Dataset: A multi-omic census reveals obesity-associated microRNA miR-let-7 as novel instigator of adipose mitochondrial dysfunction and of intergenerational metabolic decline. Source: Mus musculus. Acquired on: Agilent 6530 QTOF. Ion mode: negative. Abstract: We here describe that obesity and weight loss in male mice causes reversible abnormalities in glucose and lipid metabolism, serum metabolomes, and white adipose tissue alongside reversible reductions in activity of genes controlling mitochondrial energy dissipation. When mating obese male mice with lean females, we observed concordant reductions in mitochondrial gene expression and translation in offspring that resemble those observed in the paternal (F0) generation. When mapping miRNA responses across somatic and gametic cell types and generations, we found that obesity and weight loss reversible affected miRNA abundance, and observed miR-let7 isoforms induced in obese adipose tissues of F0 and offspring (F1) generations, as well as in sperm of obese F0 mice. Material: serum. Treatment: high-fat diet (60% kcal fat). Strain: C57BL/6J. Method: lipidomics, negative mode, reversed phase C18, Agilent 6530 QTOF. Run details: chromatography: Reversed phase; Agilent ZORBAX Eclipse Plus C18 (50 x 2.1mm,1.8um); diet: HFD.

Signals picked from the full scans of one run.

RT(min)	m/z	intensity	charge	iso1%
7.19	283.035	1.8e3	-	-
7.21	221.000	1.4e3	-	-
7.21	337.231	1.4e3	-	-
7.21	764.606	1.2e3	1	59
7.21	376.104	2.0e3	-	-
7.22	113.074	2.9e3	-	-
7.22	710.627	2.4e3	1	54
7.22	233.032	1.5e3	-	-
7.22	240.982	1.1e3	-	-
7.23	572.435	1.7e3	-	-
7.23	340.127	1.3e3	-	-
7.23	520.910	1.2e3	-	-
7.24	253.038	1.2e3	-	-
7.24	888.601	1.2e3	1	54
7.25	219.009	1.4e3	-	-
7.25	650.609	1.1e3	-	-
7.26	511.352	1.4e3	-	-
7.26	255.013	1.2e3	-	-
7.26	225.013	1.6e3	-	-
7.26	876.702	1.3e3	-	-
7.27	223.184	1.1e3	-	-
7.27	482.151	1.1e3	-	-
7.28	223.144	1.9e3	-	-
7.28	799.673	1.6e3	1	50
7.28	195.086	1.5e3	-	-
7.29	956.699	3.2e3	1	47
7.29	888.707	2.4e3	-	-
7.29	1037.713	2.0e3	1	72
7.29	697.546	1.9e3	-	-
7.29	409.312	1.4e3	-	-
7.29	917.711	1.1e3	-	-
7.30	834.644	3.3e3	1	53
7.30	878.669	1.4e3	1	57
7.30	1119.714	1.3e3	1	65
7.30	311.172	1.2e3	-	-
7.30	664.590	1.2e3	-	-
7.30	362.985	1.2e3	-	-
7.31	197.052	2.1e3	-	-
7.31	288.018	1.3e3	-	-
7.31	423.147	1.2e3	-	-
7.31	796.889	1.1e3	-	-
7.31	886.696	2.7e3	1	62
7.31	285.184	2.3e3	-	-
7.31	916.709	1.7e3	-	-
7.31	282.255	1.6e3	-	-
7.32	942.687	2.4e3	1	59
7.32	970.715	2.2e3	1	52
7.32	174.005	1.6e3	-	-
7.32	401.137	1.4e3	-	-
7.32	891.687	1.2e3	1	81
7.32	889.710	1.2e3	-	-
7.33	864.665	3.1e3	1	47
7.33	422.136	2.2e3	-	-
7.33	359.000	1.8e3	-	-
7.33	918.719	1.2e3	1	59
7.33	482.158	1.2e3	-	-
7.34	449.001	1.2e3	-	-
7.35	221.004	1.5e3	-	-
7.36	155.003	1.9e3	-	-
7.36	160.978	1.7e3	-	-
7.36	335.036	1.6e3	-	-
7.36	403.009	1.3e3	-	-
7.36	397.229	1.3e3	-	-
7.36	202.033	1.2e3	-	-
7.36	854.701	1.1e3	-	-
7.37	233.033	1.8e3	-	-
7.38	269.093	1.4e3	-	-
7.38	337.231	1.3e3	-	-
7.38	449.003	1.3e3	-	-
7.38	441.003	1.1e3	-	-
7.39	253.034	1.3e3	-	-
7.39	423.142	1.2e3	-	-
7.40	225.020	1.2e3	-	-
7.40	430.158	1.2e3	-	-
7.41	630.559	1.5e3	1	60
7.41	808.647	1.4e3	1	58
7.41	737.594	1.2e3	-	-
7.41	337.225	1.1e3	-	-
7.41	253.037	1.4e3	-	-
7.41	160.980	1.2e3	-	-
7.41	701.023	1.1e3	-	-
7.42	708.608	3.0e3	1	52
7.42	464.017	1.5e3	-	-
7.43	223.144	1.8e3	-	-
7.43	756.602	1.3e3	-	-
7.43	297.085	1.3e3	-	-
7.44	197.051	1.4e3	-	-
7.45	155.031	1.3e3	-	-
7.45	798.594	3.2e3	1	65
7.45	729.640	2.2e3	-	-
7.46	682.584	3.3e3	1	44
7.46	219.009	1.5e3	-	-
7.47	694.635	3.2e3	1	61
7.47	684.614	2.7e3	1	41
7.47	118.974	1.4e3	-	-
7.47	709.602	1.3e3	-	-
7.47	225.013	1.3e3	-	-
7.47	397.230	1.3e3	-	-
7.48	730.625	1.5e3	-	-
7.48	840.612	1.4e3	1	53
7.49	677.588	3.3e3	-	-
7.49	707.600	2.8e3	-	-
7.49	723.569	1.8e3	-	-
7.50	697.605	1.4e3	-	-
7.50	221.001	1.4e3	-	-
7.50	636.594	1.1e3	-	-
7.51	277.186	1.6e3	-	-
7.51	645.592	1.5e3	-	-
7.52	724.994	1.2e3	-	-
7.52	760.621	1.2e3	-	-
7.53	531.002	1.3e3	-	-
7.54	720.577	3.0e3	1	52
7.54	755.657	2.0e3	1	35
7.54	155.004	1.8e3	-	-
7.54	487.308	1.2e3	-	-
7.55	606.584	2.9e3	1	43
7.55	784.667	2.2e3	1	64
7.55	449.003	1.6e3	-	-
7.55	417.038	1.3e3	-	-
7.55	644.570	2.8e3	-	-
7.55	710.630	2.1e3	1	54
7.55	670.585	2.1e3	-	-
7.56	824.609	3.4e3	1	61
7.56	983.009	1.7e3	-	-
7.56	171.106	1.1e3	-	-
7.58	155.010	2.0e3	-	-
7.59	681.606	1.7e3	-	-
7.59	219.007	1.2e3	-	-
7.60	842.703	1.3e3	-	-
7.60	668.595	3.3e3	-	-
7.60	808.627	2.7e3	1	54
7.60	423.422	2.0e3	1	38
7.61	695.604	2.0e3	-	-
7.61	746.598	1.9e3	-	-
7.61	225.017	1.7e3	-	-
7.61	632.600	1.5e3	1	49
7.61	155.028	1.1e3	-	-
7.62	197.053	2.0e3	-	-
7.62	195.087	1.2e3	-	-
7.62	449.437	1.1e3	-	-
7.62	288.020	1.1e3	-	-
7.63	970.668	3.3e3	1	81
7.63	747.592	1.3e3	-	-
7.63	403.005	1.3e3	-	-
7.64	930.728	2.2e3	1	66
7.64	856.689	1.9e3	1	68
7.64	337.231	1.1e3	-	-
7.65	892.682	1.8e3	1	58
7.65	359.001	1.7e3	-	-
7.65	869.664	1.2e3	-	-
7.65	203.030	1.2e3	-	-
7.65	202.034	1.2e3	-	-
7.66	449.002	1.4e3	-	-
7.66	234.979	1.3e3	-	-
7.66	485.008	1.2e3	-	-
7.67	223.143	2.1e3	-	-
7.67	441.005	1.3e3	-	-
7.67	873.022	1.2e3	-	-
7.68	397.225	1.1e3	-	-
7.69	421.159	2.0e3	-	-
7.70	113.074	2.9e3	-	-
7.70	335.037	1.4e3	-	-
7.70	195.084	1.2e3	-	-
7.70	454.121	1.1e3	-	-
7.70	217.126	2.5e3	-	-
7.70	159.080	1.5e3	-	-
7.70	423.148	1.4e3	-	-
7.70	695.006	1.2e3	-	-
7.71	960.742	2.8e3	1	67
7.71	422.136	2.2e3	-	-
7.71	309.181	1.9e3	-	-
7.71	227.202	1.3e3	-	-
7.71	520.910	1.1e3	-	-
7.73	397.230	1.2e3	-	-
7.74	155.004	2.1e3	-	-
7.74	669.607	1.6e3	-	-
7.74	233.033	1.5e3	-	-
7.74	796.635	1.4e3	1	73
7.74	223.183	1.2e3	-	-
7.74	822.645	1.4e3	1	62
7.75	285.183	2.0e3	-	-
7.75	806.611	1.5e3	1	53
7.75	669.010	1.3e3	-	-
7.75	240.980	1.3e3	-	-
7.75	784.622	1.1e3	1	61
7.76	709.652	3.3e3	-	-
7.76	301.011	1.2e3	-	-
7.77	718.614	1.8e3	1	51
7.77	744.633	1.8e3	-	-
7.77	746.621	1.3e3	-	-
7.77	171.100	1.1e3	-	-
7.78	668.611	3.2e3	-	-
7.78	812.609	1.6e3	1	69
7.78	745.632	1.6e3	-	-
7.78	772.665	1.4e3	1	56
7.78	227.204	1.4e3	-	-
7.78	832.625	1.3e3	-	-
7.79	768.636	1.6e3	-	-
7.79	269.093	1.5e3	-	-
7.79	134.049	1.1e3	-	-
7.79	742.652	2.7e3	1	51
7.79	352.216	1.1e3	-	-
7.80	1010.757	2.6e3	1	66
7.80	305.218	2.3e3	-	-
7.80	319.233	1.4e3	-	-
7.80	650.608	1.1e3	-	-
7.81	159.079	1.4e3	-	-
7.81	441.006	1.2e3	-	-
7.81	241.219	1.1e3	-	-
7.82	691.604	1.7e3	-	-
7.82	221.002	1.6e3	-	-
7.82	743.646	1.3e3	-	-
7.83	337.234	2.0e3	-	-
7.83	284.269	1.2e3	-	-
7.84	986.758	3.1e3	1	62
7.84	269.248	1.4e3	-	-
7.84	695.623	1.1e3	-	-
7.84	234.980	1.2e3	-	-
7.85	983.006	1.3e3	-	-
7.88	738.659	2.5e3	1	70
7.88	321.004	1.8e3	-	-
7.88	299.147	1.2e3	-	-
7.88	155.031	1.2e3	-	-
7.88	253.032	1.1e3	-	-
7.89	642.995	1.1e3	-	-
7.89	325.186	1.4e3	-	-
7.89	335.034	1.3e3	-	-
7.90	138.023	1.4e3	-	-
7.90	684.973	1.1e3	-	-
7.91	225.017	1.1e3	-	-
7.93	203.030	1.5e3	-	-
7.93	307.029	1.1e3	-	-
7.94	277.187	1.9e3	-	-
7.94	447.034	1.2e3	-	-
7.94	217.126	2.4e3	-	-
7.94	233.033	1.4e3	-	-
7.94	383.177	1.1e3	-	-
7.95	202.988	1.2e3	-	-
7.96	155.003	2.2e3	-	-
7.96	155.028	1.5e3	-	-
7.96	531.003	1.3e3	-	-
7.96	219.006	1.3e3	-	-
7.96	824.693	1.2e3	1	56
7.96	202.038	1.1e3	-	-
7.97	309.177	2.2e3	-	-
7.97	311.172	1.2e3	-	-
7.97	226.982	1.2e3	-	-
7.99	253.035	1.3e3	-	-
8.00	397.227	1.2e3	-	-
8.01	766.629	1.2e3	-	-
8.02	765.626	1.1e3	-	-
8.03	422.132	2.2e3	-	-
8.03	485.010	1.3e3	-	-
8.03	155.008	1.8e3	-	-
8.03	321.008	1.7e3	-	-
8.03	221.004	1.5e3	-	-
8.03	423.140	1.4e3	-	-
8.05	722.665	2.6e3	1	49
8.05	130.947	1.6e3	-	-
8.05	417.035	1.4e3	-	-
8.05	734.609	1.2e3	-	-
8.06	622.614	2.3e3	1	44
8.06	340.128	1.3e3	-	-
8.07	365.033	1.3e3	-	-
8.08	155.004	2.0e3	-	-
8.08	421.162	1.6e3	-	-
8.08	179.060	1.4e3	-	-
8.08	233.033	1.3e3	-	-
8.08	661.592	1.2e3	-	-
8.08	792.861	1.1e3	-	-
8.08	686.610	2.4e3	-	-
8.08	197.055	1.5e3	-	-
8.08	202.034	1.2e3	-	-
8.10	233.030	1.2e3	-	-
8.10	806.990	1.1e3	-	-
8.11	826.626	3.4e3	1	71
8.11	664.625	2.2e3	1	53
8.11	786.678	2.1e3	1	53
8.11	403.122	1.1e3	-	-
8.12	221.000	1.6e3	-	-
8.12	367.002	1.2e3	-	-
8.13	711.630	2.0e3	-	-
8.13	726.973	1.3e3	-	-
8.13	710.023	1.2e3	-	-
8.13	762.623	2.6e3	1	57
8.13	269.095	1.5e3	-	-
8.14	240.981	1.2e3	-	-
8.14	807.650	1.2e3	-	-
8.15	648.627	1.3e3	-	-
8.15	755.663	1.2e3	-	-
8.16	276.995	2.8e3	-	-
8.16	692.652	1.8e3	1	64
8.16	155.030	1.2e3	-	-
8.17	673.593	2.5e3	-	-
8.17	806.651	1.8e3	-	-
8.17	288.030	1.3e3	-	-
8.17	738.659	1.3e3	-	-
8.18	724.648	3.1e3	-	-
8.18	725.642	1.9e3	-	-
8.18	965.999	1.3e3	-	-
8.18	301.011	1.1e3	-	-
8.18	202.034	1.1e3	-	-
8.18	470.034	1.5e3	-	-
8.19	1013.777	3.2e3	-	-
8.19	203.032	1.6e3	-	-
8.19	409.313	1.3e3	-	-
8.19	375.184	1.2e3	-	-
8.19	225.022	1.2e3	-	-
8.19	269.250	1.1e3	-	-
8.19	241.219	1.1e3	-	-
8.19	401.143	1.1e3	-	-
8.20	989.777	3.0e3	-	-
8.20	288.023	1.3e3	-	-
8.21	511.352	1.4e3	-	-
8.21	365.034	1.2e3	-	-
8.22	291.201	1.7e3	-	-
8.22	744.996	1.2e3	-	-
8.23	352.215	1.2e3	-	-
8.23	309.178	2.0e3	-	-
8.23	335.037	1.8e3	-	-
8.23	159.080	1.6e3	-	-
8.23	337.229	1.1e3	-	-
8.24	223.144	2.3e3	-	-
8.24	990.787	1.7e3	1	43
8.24	1176.782	1.7e3	-	-
8.24	403.008	1.6e3	-	-
8.24	146.971	1.1e3	-	-
8.25	422.136	2.6e3	-	-
8.25	529.650	1.4e3	-	-
8.25	482.154	1.2e3	-	-
8.25	297.086	1.2e3	-	-
8.25	684.984	1.1e3	-	-
8.27	1014.788	2.5e3	-	-
8.28	159.111	1.2e3	-	-
8.28	321.005	1.9e3	-	-
8.28	138.023	1.4e3	-	-
8.28	181.074	1.4e3	-	-
8.28	1039.792	1.2e3	-	-
8.28	227.205	1.1e3	-	-
8.29	397.230	1.3e3	-	-
8.29	288.017	1.3e3	-	-
8.29	387.199	1.1e3	-	-
8.29	403.121	1.1e3	-	-
8.30	956.978	1.8e3	-	-
8.30	134.049	1.1e3	-	-
8.31	155.003	2.4e3	-	-
8.31	197.051	2.0e3	-	-
8.31	353.206	1.9e3	-	-
8.31	1038.790	1.5e3	-	-
8.32	219.008	1.5e3	-	-
8.32	234.978	1.2e3	-	-
8.32	365.032	1.6e3	-	-
8.32	340.130	1.4e3	-	-
8.32	171.099	1.1e3	-	-
8.33	1015.794	1.8e3	1	50
8.33	470.036	1.5e3	-	-
8.33	233.032	1.4e3	-	-
8.33	240.099	1.1e3	-	-
8.35	477.469	3.2e3	-	-
8.35	337.229	1.2e3	-	-
8.35	806.997	1.1e3	-	-
8.37	113.074	2.7e3	-	-
8.37	750.626	2.7e3	-	-
8.37	824.662	1.4e3	1	61
8.37	520.962	1.1e3	-	-
8.37	712.660	1.1e3	-	-
8.37	718.633	1.1e3	-	-
8.37	478.473	1.5e3	-	-
8.37	1647.983	1.3e3	1	45
8.37	401.138	1.2e3	-	-
8.38	746.643	1.2e3	-	-
8.39	794.650	2.6e3	1	53
8.39	716.632	1.9e3	-	-
8.39	520.911	1.2e3	-	-
8.40	699.630	2.0e3	1	57
8.40	983.007	1.5e3	-	-
8.40	751.627	1.5e3	-	-
8.40	792.860	1.3e3	-	-
8.40	301.011	1.3e3	-	-
8.40	656.891	1.3e3	-	-
8.40	636.626	1.1e3	-	-
8.40	240.101	1.1e3	-	-
8.41	155.008	2.6e3	-	-
8.41	219.008	1.8e3	-	-
8.41	98.943	1.3e3	-	-
8.41	743.654	1.2e3	1	69
8.42	690.997	1.1e3	-	-
8.43	717.635	1.3e3	-	-
8.43	195.089	1.3e3	-	-
8.44	217.126	2.6e3	-	-
8.44	155.029	1.4e3	-	-
8.44	203.025	1.4e3	-	-
8.45	253.034	1.5e3	-	-
8.45	766.690	1.3e3	-	-
8.45	678.639	1.2e3	-	-
8.46	269.091	1.6e3	-	-
8.46	710.023	1.2e3	-	-
8.47	297.084	1.4e3	-	-
8.47	381.229	1.1e3	-	-
8.48	628.023	1.4e3	-	-
